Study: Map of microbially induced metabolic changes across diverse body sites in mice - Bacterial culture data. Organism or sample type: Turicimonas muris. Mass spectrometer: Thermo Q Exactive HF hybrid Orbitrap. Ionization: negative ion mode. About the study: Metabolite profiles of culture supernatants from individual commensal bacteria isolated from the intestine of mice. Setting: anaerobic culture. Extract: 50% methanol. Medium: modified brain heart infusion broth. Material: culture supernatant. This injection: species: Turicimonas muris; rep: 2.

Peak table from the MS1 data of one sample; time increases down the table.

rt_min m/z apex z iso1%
4.63 189.931 1.1e4 - -
4.64 146.965 4.3e4 - -
4.64 101.980 3.0e4 - -
4.64 162.838 2.2e4 - -
4.64 222.829 2.2e4 - -
4.64 160.841 2.1e4 - -
4.64 61.979 1.5e4 - -
4.65 128.008 8.0e4 - -
4.65 224.826 2.7e4 - -
4.65 193.815 2.7e4 - -
4.65 387.139 1.9e4 - -
4.66 110.958 7.4e4 - -
4.66 388.186 3.6e4 - -
4.66 240.048 3.2e4 - -
4.66 392.142 2.6e4 - -
4.66 277.139 2.2e4 - -
4.66 187.041 2.1e4 - -
4.66 297.152 1.7e4 - -
4.66 226.823 1.1e4 - -
4.66 290.113 1.1e4 - -
4.67 157.013 1.1e5 - -
4.67 242.012 4.9e4 - -
4.67 245.059 4.4e4 - -
4.67 373.991 3.8e4 - -
4.67 321.173 2.9e4 - -
4.67 285.144 2.7e4 - -
4.67 294.129 2.4e4 - -
4.67 93.045 2.3e4 - -
4.67 252.086 2.0e4 - -
4.67 300.791 1.5e4 - -
4.67 343.124 1.4e4 - -
4.67 494.260 1.4e4 - -
4.67 316.150 1.3e4 - -
4.67 226.829 1.2e4 - -
4.67 243.954 1.2e4 - -
4.68 292.870 6.0e4 - -
4.68 194.996 3.0e4 - -
4.68 61.979 2.9e4 - -
4.68 501.200 2.7e4 - -
4.68 153.868 2.4e4 - -
4.68 600.268 2.2e4 - -
4.68 182.093 2.1e4 - -
4.68 229.958 1.3e4 - -
4.68 185.092 1.1e4 - -
4.68 245.061 1.1e4 - -
4.69 312.080 1.1e5 - -
4.69 282.978 9.8e4 1 15
4.69 263.079 9.2e4 1 11
4.69 699.375 6.7e4 1 42
4.69 360.176 6.5e4 - -
4.69 228.960 6.3e4 - -
4.69 512.208 5.2e4 - -
4.69 539.106 4.6e4 - -
4.69 287.123 3.4e4 - -
4.69 225.965 3.2e4 - -
4.69 161.913 1.8e4 - -
4.69 266.983 1.8e4 - -
4.69 139.006 1.6e4 - -
4.69 328.054 1.6e4 - -
4.69 154.998 1.5e4 - -
4.69 374.101 1.5e4 - -
4.69 233.935 1.4e4 - -
4.69 155.865 1.3e4 - -
4.69 191.972 1.3e4 - -
4.69 262.928 1.3e4 - -
4.69 358.124 1.1e4 - -
4.70 477.194 8.6e4 1 15
4.70 355.014 8.2e4 - -
4.70 394.100 4.3e4 - -
4.70 191.030 4.2e4 - -
4.70 121.029 3.9e4 - -
4.70 382.046 3.7e4 - -
4.70 189.040 2.8e4 - -
4.70 233.929 2.3e4 - -
4.70 334.101 2.2e4 - -
4.70 98.949 1.9e4 - -
4.70 529.150 1.9e4 - -
4.70 127.655 1.7e4 - -
4.70 128.416 1.6e4 - -
4.70 511.087 1.6e4 - -
4.70 325.033 1.6e4 - -
4.70 373.032 1.5e4 - -
4.70 419.155 1.4e4 - -
4.70 266.968 1.3e4 - -
4.70 248.930 1.2e4 - -
4.70 322.025 1.1e4 - -
4.70 336.949 1.1e4 - -
4.71 178.017 4.9e4 - -
4.71 164.011 4.1e4 - -
4.71 229.936 3.6e4 - -
4.71 246.933 3.6e4 - -
4.71 456.069 2.9e4 - -
4.71 210.957 2.9e4 - -
4.71 456.210 2.4e4 - -
4.71 554.130 2.0e4 - -
4.71 88.988 1.8e4 - -
4.71 59.996 1.7e4 - -
4.71 127.685 1.5e4 - -
4.71 249.084 1.3e4 - -
4.71 311.064 1.3e4 - -
4.71 166.008 1.2e4 - -
4.71 128.386 1.2e4 - -
4.71 151.947 1.2e4 - -
4.72 295.090 5.5e4 - -
4.72 246.058 4.5e4 - -
4.72 85.999 4.2e4 - -
4.72 269.939 3.4e4 - -
4.72 600.307 2.8e4 1 52
4.72 201.040 2.8e4 - -
4.72 328.028 2.5e4 - -
4.72 318.998 2.4e4 - -
4.72 269.962 2.1e4 - -
4.72 285.061 1.8e4 - -
4.72 124.954 1.7e4 - -
4.72 182.009 1.6e4 - -
4.72 368.030 1.5e4 - -
4.72 328.983 1.5e4 - -
4.72 127.685 1.5e4 - -
4.72 265.147 1.4e4 - -
4.72 291.875 1.3e4 - -
4.72 414.140 1.1e4 - -
4.73 232.931 8.2e4 - -
4.73 293.141 5.2e4 - -
4.73 317.116 5.2e4 - -
4.73 232.934 3.7e4 - -
4.73 228.963 3.2e4 - -
4.73 127.648 3.0e4 - -
4.73 375.129 2.8e4 - -
4.73 246.087 2.6e4 - -
4.73 128.423 2.6e4 - -
4.73 355.994 2.4e4 - -
4.73 442.038 2.2e4 - -
4.73 188.941 2.2e4 - -
4.73 505.192 2.1e4 - -
4.73 213.033 2.0e4 - -
4.73 137.966 1.3e4 - -
4.73 351.999 1.3e4 - -
4.73 229.915 1.1e4 - -
4.74 213.123 8.5e4 - -
4.74 406.124 6.8e4 - -
4.74 312.996 3.4e4 - -
4.74 96.960 2.8e4 - -
4.74 295.946 2.4e4 - -
4.74 396.012 2.1e4 - -
4.74 503.213 1.9e4 - -
4.74 124.991 1.7e4 - -
4.74 169.958 1.4e4 - -
4.74 591.062 1.3e4 - -
4.74 130.050 1.2e4 - -
4.75 124.987 2.1e4 - -
4.75 216.050 1.9e4 - -
4.75 276.076 1.7e4 - -
4.75 227.066 1.7e4 - -
4.75 564.164 1.3e4 - -
4.75 128.386 1.1e4 - -
4.76 263.088 1.0e5 1 7
4.76 135.044 7.1e4 - -
4.76 310.996 5.3e4 - -
4.76 197.025 4.7e4 - -
4.76 128.023 4.5e4 - -
4.76 165.990 3.2e4 - -
4.76 346.972 2.7e4 - -
4.76 180.052 2.4e4 - -
4.76 267.952 2.4e4 - -
4.76 455.249 2.2e4 - -
4.76 261.958 1.9e4 - -
4.76 441.041 1.9e4 - -
4.76 297.078 1.6e4 - -
4.76 286.880 1.3e4 - -
4.76 272.957 1.1e4 - -
4.77 273.964 1.0e5 1 9
4.77 374.170 7.8e4 1 23
4.77 216.035 7.4e4 - -
4.77 277.072 7.3e4 1 17
4.77 422.170 5.7e4 1 27
4.77 197.042 5.1e4 - -
4.77 651.328 4.9e4 1 39
4.77 430.082 4.7e4 - -
4.77 423.223 4.4e4 - -
4.77 228.986 3.6e4 - -
4.77 128.046 3.5e4 - -
4.77 344.108 3.4e4 - -
4.77 347.046 2.9e4 - -
4.77 305.113 2.9e4 - -
4.77 146.923 2.8e4 - -
4.77 169.025 2.5e4 - -
4.77 312.975 2.0e4 - -
4.77 290.954 2.0e4 - -
4.77 332.004 1.8e4 - -
4.77 227.053 1.8e4 - -
4.77 359.144 1.5e4 - -
4.77 185.970 1.5e4 - -
4.77 199.108 1.5e4 - -
4.77 446.056 1.4e4 - -
4.77 183.969 1.4e4 - -
4.77 201.967 1.3e4 - -
4.77 170.023 1.3e4 - -
4.77 82.029 1.3e4 - -
4.77 361.009 1.3e4 - -
4.77 107.035 1.2e4 - -
4.77 82.954 1.2e4 - -
4.77 252.947 1.1e4 - -
4.78 372.158 6.8e4 - -
4.78 190.071 5.5e4 - -
4.78 260.113 5.1e4 - -
4.78 128.044 4.5e4 - -
4.78 128.026 3.6e4 - -
4.78 187.990 3.5e4 - -
4.78 421.181 2.7e4 - -
4.78 245.113 2.4e4 - -
4.78 411.223 2.2e4 - -
4.78 219.063 1.4e4 - -
4.78 381.084 1.4e4 - -
4.78 364.036 1.3e4 - -
4.78 233.971 1.1e4 - -
4.79 318.736 8.1e4 - -
4.79 235.032 5.5e4 - -
4.79 424.030 5.4e4 - -
4.79 265.110 4.4e4 - -
4.79 61.997 2.9e4 - -
4.79 393.186 2.8e4 - -
4.79 547.166 2.2e4 - -
4.79 271.985 1.8e4 - -
4.79 217.930 1.6e4 - -
4.79 231.944 1.5e4 - -
4.79 400.159 1.3e4 - -
4.79 127.648 1.2e4 - -
4.79 197.056 1.0e4 - -
4.80 306.967 6.9e4 - -
4.80 309.094 3.3e4 - -
4.80 212.001 2.5e4 - -
4.80 214.015 1.4e4 - -
4.80 362.016 1.2e4 - -
4.81 358.143 5.3e4 - -
4.81 338.171 4.9e4 1 27
4.81 229.959 3.7e4 - -
4.81 243.134 2.0e4 - -
4.81 373.123 1.7e4 - -
4.81 510.126 1.3e4 - -
4.81 269.113 1.1e4 - -
4.82 366.107 1.0e5 1 17
4.82 85.029 9.6e4 - -
4.82 278.980 9.2e4 1 9
4.82 388.186 6.9e4 1 23
4.82 211.996 6.3e4 - -
4.82 256.118 6.0e4 - -
4.82 185.056 5.7e4 - -
4.82 162.048 4.6e4 - -
4.82 174.040 3.8e4 - -
4.82 156.030 3.6e4 - -
4.82 270.090 3.5e4 1 23
4.82 335.002 2.8e4 - -
4.82 85.012 2.7e4 - -
4.82 311.105 1.9e4 - -
4.82 436.180 1.8e4 - -
4.82 231.955 1.7e4 - -
4.82 518.233 1.4e4 - -
4.82 83.013 1.3e4 - -
4.82 244.949 1.2e4 - -
4.83 273.977 1.7e4 - -
4.83 237.079 1.7e4 - -
4.83 63.992 1.5e4 - -
4.83 192.033 1.4e4 - -
4.83 72.017 1.4e4 - -
4.83 397.207 1.3e4 - -
4.84 130.014 8.2e4 - -
4.84 125.024 4.5e4 - -
4.84 129.975 3.8e4 - -
4.84 114.027 3.7e4 - -
4.84 310.077 3.5e4 - -
4.84 144.991 3.0e4 - -
4.84 89.040 2.2e4 - -
4.84 308.076 1.9e4 - -
4.84 174.001 1.1e4 - -
4.85 347.093 7.7e4 - -
4.85 227.065 7.0e4 - -
4.85 95.013 3.5e4 - -
4.85 207.050 2.8e4 - -
4.85 165.040 2.5e4 - -
4.85 309.042 2.5e4 - -
4.85 278.069 2.2e4 - -
4.85 145.931 2.2e4 - -
4.85 217.036 2.2e4 - -
4.85 248.921 2.0e4 - -
4.85 328.150 1.9e4 - -
4.85 492.218 1.7e4 - -
4.85 291.876 1.1e4 - -
4.85 376.084 1.1e4 - -
4.86 146.965 5.4e4 - -
4.86 207.918 3.6e4 - -
4.86 185.949 2.8e4 - -
4.86 222.829 2.7e4 - -
4.86 179.011 2.7e4 - -
4.86 101.980 2.6e4 - -
4.86 224.826 2.5e4 - -
4.86 184.072 1.9e4 - -
4.86 119.946 1.5e4 - -
4.86 293.113 1.2e4 - -
4.86 273.108 1.2e4 - -
4.86 427.197 1.1e4 - -
4.88 441.197 2.7e4 - -
4.88 89.008 1.9e4 - -
4.88 387.139 1.8e4 - -
4.88 224.998 1.5e4 - -
4.89 375.150 7.0e4 1 17
4.89 61.997 2.4e4 - -
4.89 332.112 1.9e4 - -
4.89 225.124 1.3e4 - -
4.89 162.041 1.2e4 - -
4.89 187.860 1.2e4 - -
4.90 229.938 1.2e4 - -
4.90 300.044 1.1e4 - -
4.91 280.081 9.2e4 1 10
4.91 395.129 7.9e4 1 14
4.91 283.053 3.0e4 - -
4.91 160.007 2.9e4 - -
4.91 187.072 2.1e4 - -
4.91 366.090 1.9e4 - -
4.91 246.097 1.4e4 - -
4.91 322.064 1.3e4 - -
4.91 300.082 1.3e4 - -
4.91 295.102 1.2e4 - -
4.92 197.056 2.0e4 - -
4.92 311.882 1.8e4 - -
4.92 127.051 1.4e4 - -
4.92 61.979 1.3e4 - -
4.93 199.804 9.2e4 - -
4.93 185.949 3.9e4 - -
4.93 351.103 3.7e4 - -
4.93 207.050 2.8e4 - -
4.93 285.144 1.9e4 - -
4.93 244.849 1.6e4 - -
4.93 246.846 1.5e4 - -
4.93 314.991 1.5e4 - -
4.93 220.813 1.3e4 - -
4.93 218.816 1.3e4 - -
4.93 374.129 1.3e4 - -
4.93 313.879 1.2e4 - -
4.94 305.069 9.8e4 1 13
4.94 115.040 6.7e4 - -
4.94 369.114 3.4e4 1 19
4.94 600.247 3.2e4 1 34
4.94 239.027 1.6e4 - -
4.95 404.181 4.3e4 - -
4.95 125.046 1.4e4 - -
4.96 303.919 3.2e4 - -
4.96 201.801 1.9e4 - -
4.96 74.024 1.5e4 - -
4.97 406.142 5.4e4 1 16
4.97 339.896 3.2e4 - -
4.97 508.275 2.9e4 1 25
4.97 345.129 2.5e4 - -
4.97 317.134 1.9e4 - -
4.97 151.996 1.7e4 - -
4.97 413.181 1.6e4 - -
4.97 340.150 1.4e4 - -
4.97 418.096 1.4e4 - -
4.97 117.030 1.3e4 - -
4.97 175.957 1.2e4 - -
4.97 356.127 1.0e4 - -
4.99 335.059 8.4e4 1 11
4.99 396.114 7.2e4 1 17
4.99 118.924 6.2e4 - -
4.99 352.088 5.0e4 1 14
4.99 303.049 4.9e4 - -
4.99 255.821 4.3e4 - -
4.99 447.135 4.2e4 - -
4.99 341.893 3.5e4 - -
4.99 330.068 3.1e4 - -
4.99 135.031 2.9e4 - -
4.99 305.917 2.1e4 - -
4.99 108.935 1.9e4 - -
4.99 413.002 1.5e4 - -
4.99 305.046 1.4e4 - -
4.99 535.152 1.3e4 - -
4.99 242.102 1.2e4 - -
5.00 241.082 7.2e4 1 11
5.00 348.132 6.6e4 1 14
5.00 375.150 5.1e4 - -
5.00 257.818 4.2e4 - -
5.00 456.179 3.1e4 1 20
5.00 268.069 2.2e4 - -
5.00 397.171 2.2e4 - -
5.00 181.071 1.7e4 - -
5.00 181.050 1.5e4 - -
5.00 440.067 1.3e4 - -
5.00 357.104 1.1e4 - -
5.00 461.181 1.0e4 - -
5.01 373.124 5.3e4 - -
5.01 319.095 3.7e4 - -
5.02 275.087 1.5e4 - -
5.03 223.071 6.2e4 - -
5.03 180.066 4.1e4 - -
5.03 246.061 3.6e4 - -
5.03 745.354 3.1e4 1 57
5.03 226.082 1.5e4 - -
5.03 278.827 1.1e4 - -
5.04 132.030 6.1e4 - -
5.04 159.869 3.3e4 - -
5.04 181.071 2.0e4 - -
